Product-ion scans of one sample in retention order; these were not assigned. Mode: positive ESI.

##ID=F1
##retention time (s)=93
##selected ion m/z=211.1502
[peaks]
84.961,"100.0"
92.058,"13.2"
98.062,"17.8"
110.073,"13.2"
114.092,"15.3"
138.126,"28.3"
139.122,"13.5"
154.072,"26.5"
176.980,"19.6"
201.981,"12.8"
$$$$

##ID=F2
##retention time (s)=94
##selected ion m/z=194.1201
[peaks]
98.062,"11.8"
107.049,"94.8"
116.965,"9.6"
131.001,"10.0"
135.044,"100.0"
146.046,"9.4"
160.908,"8.7"
162.899,"8.1"
174.982,"14.8"
176.973,"11.9"
$$$$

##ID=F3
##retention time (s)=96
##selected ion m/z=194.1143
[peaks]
79.055,"6.3"
82.960,"8.7"
84.956,"8.2"
107.049,"41.1"
116.998,"8.2"
132.044,"8.2"
134.941,"12.5"
135.044,"100.0"
140.983,"6.5"
153.008,"10.1"
$$$$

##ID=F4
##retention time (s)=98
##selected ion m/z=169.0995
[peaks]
84.960,"100.0"
98.058,"5.8"
104.958,"6.5"
112.991,"11.6"
121.082,"10.3"
125.985,"8.6"
131.061,"7.6"
131.916,"6.3"
139.121,"7.5"
142.965,"8.0"
$$$$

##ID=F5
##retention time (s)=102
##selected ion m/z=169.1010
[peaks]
81.072,"8.7"
84.960,"100.0"
86.991,"8.4"
102.970,"12.4"
116.969,"14.4"
116.982,"10.4"
118.017,"9.6"
132.965,"8.5"
139.128,"12.9"
160.081,"8.7"
$$$$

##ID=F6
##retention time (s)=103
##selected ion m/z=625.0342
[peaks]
393.969,"2.6"
455.985,"2.8"
475.994,"3.4"
477.989,"4.8"
540.007,"13.0"
541.010,"2.6"
558.014,"3.8"
622.029,"100.0"
623.031,"18.2"
$$$$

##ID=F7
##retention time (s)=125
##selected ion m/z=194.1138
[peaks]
81.032,"9.8"
106.941,"10.3"
107.049,"46.3"
113.943,"10.1"
117.040,"9.8"
135.043,"100.0"
150.111,"10.3"
161.960,"13.5"
178.031,"9.3"
186.933,"13.5"
$$$$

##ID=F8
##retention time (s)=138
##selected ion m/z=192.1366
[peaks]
79.057,"9.6"
97.993,"5.1"
105.071,"8.6"
106.077,"5.3"
107.049,"51.3"
120.957,"7.7"
135.043,"100.0"
136.050,"5.3"
139.049,"6.7"
164.984,"7.3"
$$$$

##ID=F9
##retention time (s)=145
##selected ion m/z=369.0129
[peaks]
84.085,"55.0"
105.076,"48.7"
135.115,"61.2"
207.109,"61.2"
208.933,"52.5"
231.111,"62.5"
291.941,"63.7"
319.918,"60.0"
353.964,"52.5"
359.240,"100.0"
$$$$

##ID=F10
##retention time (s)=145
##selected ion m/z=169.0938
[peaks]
78.997,"15.6"
84.960,"100.0"
86.956,"8.4"
102.031,"9.7"
104.966,"7.8"
111.080,"8.6"
117.056,"10.3"
121.084,"8.6"
122.022,"8.2"
130.010,"9.7"
$$$$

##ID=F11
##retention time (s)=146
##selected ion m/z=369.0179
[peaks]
80.049,"100.0"
94.073,"67.2"
131.009,"86.6"
200.133,"68.7"
211.115,"62.7"
224.970,"71.6"
243.124,"64.2"
243.769,"74.6"
245.058,"59.7"
268.928,"59.7"
$$$$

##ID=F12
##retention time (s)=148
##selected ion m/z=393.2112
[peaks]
162.993,"10.3"
168.111,"9.8"
170.976,"11.9"
187.088,"10.7"
210.089,"10.3"
234.108,"11.2"
250.950,"15.8"
269.105,"15.8"
302.999,"13.0"
393.209,"100.0"
$$$$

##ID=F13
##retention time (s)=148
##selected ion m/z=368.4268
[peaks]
98.985,"11.0"
200.091,"17.5"
220.933,"14.3"
232.082,"11.7"
255.096,"11.0"
262.947,"9.7"
278.990,"13.0"
303.919,"10.6"
341.241,"20.1"
368.427,"100.0"
$$$$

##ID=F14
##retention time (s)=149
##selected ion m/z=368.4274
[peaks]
84.044,"6.3"
219.090,"5.5"
260.927,"5.8"
297.948,"7.3"
306.996,"8.6"
308.890,"5.6"
335.841,"5.4"
338.890,"6.3"
359.250,"10.5"
368.425,"100.0"
$$$$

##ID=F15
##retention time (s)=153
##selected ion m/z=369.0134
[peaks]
159.015,"71.6"
235.159,"64.2"
250.941,"65.4"
252.055,"59.3"
252.938,"64.2"
276.000,"59.3"
307.136,"74.1"
308.956,"65.4"
313.026,"56.8"
359.247,"100.0"
$$$$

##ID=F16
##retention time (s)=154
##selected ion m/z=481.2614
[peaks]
206.055,"6.8"
226.134,"7.1"
248.919,"7.0"
332.974,"11.6"
346.071,"7.9"
353.866,"7.4"
398.205,"7.1"
398.844,"7.4"
469.742,"7.1"
481.263,"100.0"
$$$$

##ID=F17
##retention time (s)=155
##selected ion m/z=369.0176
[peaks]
121.080,"72.4"
161.066,"72.4"
196.016,"84.2"
211.088,"77.6"
222.102,"73.7"
285.117,"80.2"
299.153,"96.0"
306.988,"75.0"
359.247,"89.5"
367.174,"100.0"
$$$$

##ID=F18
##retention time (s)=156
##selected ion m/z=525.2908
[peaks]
234.133,"7.6"
276.964,"9.3"
282.094,"8.6"
294.963,"8.4"
317.053,"8.6"
421.892,"10.0"
482.269,"7.6"
498.795,"10.1"
523.442,"8.4"
525.289,"100.0"
$$$$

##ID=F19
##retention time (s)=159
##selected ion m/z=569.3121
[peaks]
86.099,"10.8"
112.055,"9.6"
116.046,"7.1"
156.889,"7.4"
168.115,"7.9"
381.753,"7.7"
418.459,"7.9"
482.187,"7.6"
552.972,"7.8"
569.313,"100.0"
$$$$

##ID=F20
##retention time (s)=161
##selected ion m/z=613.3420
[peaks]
85.087,"10.3"
176.070,"7.5"
226.152,"9.5"
246.824,"7.7"
326.149,"7.7"
331.005,"10.3"
359.806,"9.8"
412.183,"9.8"
428.855,"9.8"
613.343,"100.0"
$$$$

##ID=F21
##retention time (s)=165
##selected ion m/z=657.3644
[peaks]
273.154,"10.2"
303.811,"10.2"
312.135,"11.5"
322.907,"11.3"
401.104,"10.2"
487.278,"11.5"
523.726,"10.4"
588.822,"10.2"
644.501,"12.5"
657.364,"100.0"
$$$$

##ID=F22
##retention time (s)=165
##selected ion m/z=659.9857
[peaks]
184.990,"11.0"
263.138,"11.9"
367.183,"12.3"
375.752,"14.8"
484.838,"11.0"
514.840,"10.7"
516.008,"11.6"
626.769,"10.7"
657.365,"100.0"
658.376,"17.4"
$$$$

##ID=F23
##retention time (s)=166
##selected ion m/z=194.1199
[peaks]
89.003,"6.0"
95.049,"10.4"
98.059,"6.2"
105.045,"5.1"
107.049,"48.1"
108.054,"5.4"
109.066,"4.8"
135.043,"100.0"
140.017,"6.4"
140.956,"5.3"
$$$$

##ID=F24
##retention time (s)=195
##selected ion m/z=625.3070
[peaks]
393.971,"3.3"
415.973,"3.1"
455.990,"2.9"
475.994,"5.1"
477.987,"5.5"
540.004,"14.6"
541.010,"3.0"
558.018,"5.9"
622.029,"100.0"
623.032,"29.7"
$$$$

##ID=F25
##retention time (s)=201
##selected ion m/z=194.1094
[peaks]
105.070,"7.9"
107.051,"46.9"
115.009,"7.9"
131.976,"5.9"
135.043,"100.0"
136.047,"11.9"
144.055,"5.8"
152.954,"6.3"
160.930,"8.5"
166.931,"5.7"
$$$$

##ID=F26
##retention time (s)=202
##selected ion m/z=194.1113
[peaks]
84.960,"11.9"
98.982,"6.8"
107.049,"100.0"
132.088,"6.7"
135.046,"97.8"
141.101,"6.8"
159.997,"7.0"
160.085,"8.4"
168.927,"11.1"
185.019,"7.6"
$$$$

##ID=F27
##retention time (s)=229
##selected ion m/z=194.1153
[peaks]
79.054,"5.3"
98.059,"12.8"
99.044,"8.4"
107.048,"35.5"
108.054,"7.4"
114.089,"6.0"
125.069,"5.5"
133.065,"5.9"
135.044,"100.0"
136.048,"14.9"
$$$$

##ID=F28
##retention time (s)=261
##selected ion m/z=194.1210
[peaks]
98.061,"23.9"
103.056,"7.0"
105.070,"6.7"
107.049,"100.0"
108.052,"15.1"
122.099,"9.0"
131.059,"7.7"
135.044,"95.8"
148.076,"7.0"
149.921,"10.0"
$$$$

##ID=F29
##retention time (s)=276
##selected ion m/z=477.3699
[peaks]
162.995,"12.3"
218.919,"11.6"
235.055,"10.0"
250.181,"100.0"
261.099,"10.0"
262.992,"10.7"
286.979,"10.9"
308.995,"12.0"
349.061,"9.5"
383.043,"10.9"
$$$$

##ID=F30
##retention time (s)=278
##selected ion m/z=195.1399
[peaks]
84.956,"9.0"
98.061,"7.7"
107.049,"86.6"
108.052,"14.3"
126.110,"7.7"
135.045,"100.0"
135.103,"11.9"
159.001,"10.1"
167.117,"7.9"
181.067,"9.0"
$$$$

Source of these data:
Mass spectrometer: maXis
Study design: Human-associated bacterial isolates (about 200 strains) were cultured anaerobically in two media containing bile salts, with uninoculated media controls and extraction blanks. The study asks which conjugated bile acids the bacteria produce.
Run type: blank
Method: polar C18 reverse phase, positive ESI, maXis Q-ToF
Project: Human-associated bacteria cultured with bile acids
